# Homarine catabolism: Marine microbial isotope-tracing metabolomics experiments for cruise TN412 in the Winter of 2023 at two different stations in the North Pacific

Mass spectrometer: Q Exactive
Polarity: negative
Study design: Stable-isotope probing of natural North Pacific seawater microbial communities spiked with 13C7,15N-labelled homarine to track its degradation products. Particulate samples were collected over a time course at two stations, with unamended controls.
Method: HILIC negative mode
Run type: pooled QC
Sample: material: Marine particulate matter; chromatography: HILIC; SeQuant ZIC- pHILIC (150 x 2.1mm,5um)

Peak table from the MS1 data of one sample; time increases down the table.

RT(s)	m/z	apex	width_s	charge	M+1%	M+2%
1037	120.019	1.6e5	16	-	-	-
1037	142.040	1.6e5	10	-	-	-
1037	123.019	1.5e5	24	-	-	-
1037	73.016	1.5e5	4	-	-	-
1037	79.029	1.5e5	24	-	-	-
1037	156.056	1.5e5	16	-	-	-
1037	174.067	1.5e5	16	-	-	-
1037	179.057	1.5e5	11	-	-	-
1037	119.060	1.5e5	16	-	-	-
1037	117.020	1.4e5	17	-	-	-
1037	200.094	1.3e5	10	-	-	-
1037	188.057	1.3e5	13	-	-	-
1037	127.050	1.3e5	8	-	-	-
1037	191.057	1.3e5	29	-	-	-
1037	228.089	1.2e5	16	-	-	-
1037	160.062	1.2e5	27	-	-	-
1037	158.035	1.1e5	10	-	-	-
1037	137.046	1.1e5	19	-	-	-
1037	112.039	1.1e5	24	-	-	-
1037	203.093	1.1e5	22	-	-	-
1037	225.089	1.1e5	20	-	-	-
1037	204.089	1.1e5	17	-	-	-
1037	203.057	1.0e5	16	-	-	-
1037	162.078	1.0e5	17	-	-	-
1037	115.014	9.6e4	12	-	-	-
1037	126.030	9.1e4	9	-	-	-
1037	176.057	8.7e4	12	-	-	-
1037	239.105	8.6e4	12	-	-	-
1037	165.041	7.8e4	22	-	-	-
1037	141.030	7.8e4	17	-	-	-
1037	97.003	7.6e4	18	-	-	-
1037	167.057	7.4e4	9	-	-	-
1037	85.040	7.3e4	20	-	-	-
1037	241.085	6.7e4	50	-	-	-
1037	178.073	6.6e4	13	-	-	-
1037	162.030	6.5e4	28	-	-	-
1037	164.057	6.5e4	17	-	-	-
1037	182.047	5.8e4	32	-	-	-
1037	149.082	5.4e4	11	-	-	-
1037	64.005	5.4e4	6	-	-	-
1037	242.105	5.4e4	30	-	-	-
1037	189.041	5.4e4	17	-	-	-
1037	170.047	5.4e4	10	-	-	-
1037	207.088	5.4e4	13	-	-	-
1037	137.071	5.3e4	46	-	-	-
1037	85.003	5.3e4	21	-	-	-
1037	112.003	5.1e4	7	-	-	-
1037	187.098	4.9e4	8	-	-	-
1037	80.024	4.8e4	6	-	-	-
1037	190.062	4.7e4	33	-	-	-
1037	192.078	4.7e4	22	-	-	-
1038	121.040	4.2e5	26	-	-	-
1038	93.008	4.2e5	27	-	-	-
1038	111.055	4.0e5	13	-	-	-
1038	149.046	3.7e5	31	-	-	-
1038	144.056	2.9e5	16	-	-	-
1038	119.024	2.6e5	24	-	-	-
1038	89.013	2.5e5	15	-	-	-
1038	96.056	2.3e5	16	-	-	-
1038	84.019	1.9e5	24	-	-	-
1038	198.078	1.8e5	28	-	-	-
1038	135.030	1.4e5	12	-	-	-
1038	135.067	1.4e5	16	-	-	-
1038	193.073	1.4e5	7	-	-	-
1038	147.030	1.2e5	7	-	-	-
1038	185.083	1.2e5	34	-	-	-
1038	94.004	1.2e5	20	-	-	-
1038	76.003	1.1e5	41	-	-	-
1038	169.051	1.1e5	12	-	-	-
1038	183.067	1.1e5	27	-	-	-
1038	94.040	1.1e5	10	-	-	-
1038	117.045	1.0e5	9	-	-	-
1038	151.051	1.0e5	16	-	-	-
1038	159.031	9.9e4	8	-	-	-
1038	191.093	9.8e4	51	-	-	-
1038	155.036	9.6e4	20	-	-	-
1038	200.058	9.2e4	7	-	-	-
1038	185.046	9.1e4	5	-	-	-
1038	176.082	8.2e4	25	-	-	-
1038	84.044	7.8e4	25	-	-	-
1038	96.019	7.5e4	8	-	-	-
1038	262.908	6.2e4	37	-	-	-
1038	153.030	5.2e4	51	-	-	-
1038	144.020	5.1e4	14	-	-	-
1038	206.068	4.8e4	11	-	-	-
1039	116.024	2.9e5	16	-	-	-
1039	216.089	1.5e5	16	-	-	-
1039	110.024	1.0e5	21	-	-	-
1039	147.056	9.4e4	7	-	-	-
1039	143.035	9.3e4	19	-	-	-
1039	199.073	9.0e4	12	-	-	-
1039	63.999	8.0e4	217	-	-	-
1039	172.051	7.6e4	16	-	-	-
1039	119.035	7.5e4	27	-	-	-
1039	199.062	7.4e4	17	-	-	-
1039	148.062	7.1e4	16	-	-	-
1039	149.035	6.0e4	95	-	-	-
1039	218.068	5.3e4	18	-	-	-
1039	141.066	5.2e4	37	-	-	-
1039	188.083	4.7e4	6	-	-	-
1039	135.055	2.1e5	16	-	-	-
1039	202.073	2.0e5	9	-	-	-
1039	98.035	1.8e5	16	-	-	-
1039	201.078	1.7e5	17	-	-	-
1039	158.072	1.1e5	17	-	-	-
1039	146.054	9.1e4	24	-	-	-
1039	93.045	7.6e4	23	-	-	-
1039	188.094	7.5e4	50	-	-	-
1039	230.105	7.0e4	25	-	-	-
1039	215.094	6.7e4	28	-	-	-
1039	232.084	6.7e4	42	-	-	-
1039	229.084	6.6e4	42	-	-	-
1039	177.041	6.3e4	56	-	-	-
1039	237.089	6.2e4	31	-	-	-
1039	136.014	6.2e4	14	-	-	-
1039	71.013	5.3e4	22	-	-	-
1039	142.962	5.2e4	22	-	-	-
1039	172.070	5.2e4	67	-	-	-
1040	210.078	1.1e5	16	-	-	-
1040	99.925	7.5e4	19	-	-	-
1040	255.100	6.5e4	27	-	-	-
1040	101.035	5.7e4	32	-	-	-
1040	146.046	5.2e4	36	-	-	-
1040	212.132	5.2e4	119	-	-	-
1042	215.010	5.2e4	5	-	-	-
1043	244.904	5.4e4	24	-	-	-
1043	181.958	4.9e4	10	-	-	-
1045	131.043	6.7e4	34	-	-	-
1045	103.029	5.4e4	28	-	-	-
1045	226.074	5.0e4	45	-	-	-
1046	178.062	1.1e5	32	-	-	-
1046	135.019	7.8e4	5	-	-	-
1046	217.073	5.9e4	20	-	-	-
1046	338.896	4.8e4	29	-	-	-
1047	209.009	2.4e5	10	-	-	-
1047	161.083	1.3e5	35	-	-	-
1047	165.019	1.2e5	13	-	-	-
1047	132.039	5.2e4	15	-	-	-
1047	96.044	4.9e4	11	-	-	-
1048	246.930	1.3e5	94	-	-	-
1048	312.902	6.0e4	17	-	-	-
1048	207.088	5.3e4	21	-	-	-
1048	158.054	5.0e4	7	-	-	-
1048	182.047	4.6e4	5	-	-	-
1049	107.024	4.5e5	8	-	-	-
1049	118.941	1.8e5	4	-	-	-
1049	188.939	6.8e4	12	-	-	-
1049	112.985	6.3e4	50	-	-	-
1049	98.955	5.5e4	14	-	-	-
1049	123.067	5.0e4	25	-	-	-
1049	112.051	4.8e4	35	-	-	-
1050	125.071	5.8e4	46	-	-	-
1051	61.017	1.8e5	5	-	-	-
1053	172.976	1.2e5	166	-	-	-
1053	256.911	8.0e4	41	-	-	-
1053	168.077	4.7e4	23	-	-	-
1053	61.017	3.0e5	5	-	-	-
1053	162.959	1.5e5	4	-	-	-
1053	228.932	9.1e4	15	-	-	-
1053	61.027	8.6e4	72	-	-	-
1053	128.034	4.6e4	12	-	-	-
1054	140.965	2.5e5	388	-	-	-
1054	253.903	6.5e4	7	-	-	-
1056	174.941	6.3e4	19	-	-	-
1056	187.073	5.0e4	21	-	-	-
1057	215.010	5.3e4	34	-	-	-
1057	257.921	5.0e4	9	-	-	-
1058	61.004	7.7e4	13	-	-	-
1059	182.056	4.9e4	34	-	-	-
1059	123.030	4.8e4	14	-	-	-
1060	280.906	1.1e5	93	-	-	-
1060	99.925	8.5e4	20	-	-	-
1061	114.933	1.3e5	12	-	-	-
1061	61.036	4.8e4	20	-	-	-
1062	117.928	2.7e5	12	-	-	-
1062	194.906	1.3e5	17	-	-	-
1062	134.894	1.0e5	14	-	-	-
1062	118.926	6.0e4	20	-	-	-
1064	346.878	6.3e4	25	-	-	-
1064	286.889	5.7e4	20	-	-	-
1064	136.891	5.5e4	12	-	-	-
1064	115.050	4.8e4	36	-	-	-
1064	190.062	4.6e4	22	-	-	-
1065	219.088	5.6e4	8	-	-	-
1065	165.041	4.8e4	12	-	-	-
1067	71.013	5.0e4	33	-	-	-
1067	61.017	2.0e5	7	-	-	-
1068	232.084	4.5e4	7	-	-	-
1069	61.002	1.7e5	5	-	-	-
1069	213.074	1.2e5	7	-	-	-
1069	289.897	5.7e4	35	-	-	-
1069	94.963	5.3e4	28	-	-	-
1072	237.124	5.1e4	5	-	-	-
1074	178.073	4.8e4	15	-	-	-
1075	312.902	4.9e4	29	-	-	-
1076	76.987	3.1e5	6	-	-	-
1076	79.029	1.0e5	7	-	-	-
1077	151.062	9.4e4	7	-	-	-
1077	162.030	4.4e4	22	-	-	-
1079	232.084	4.9e4	21	-	-	-
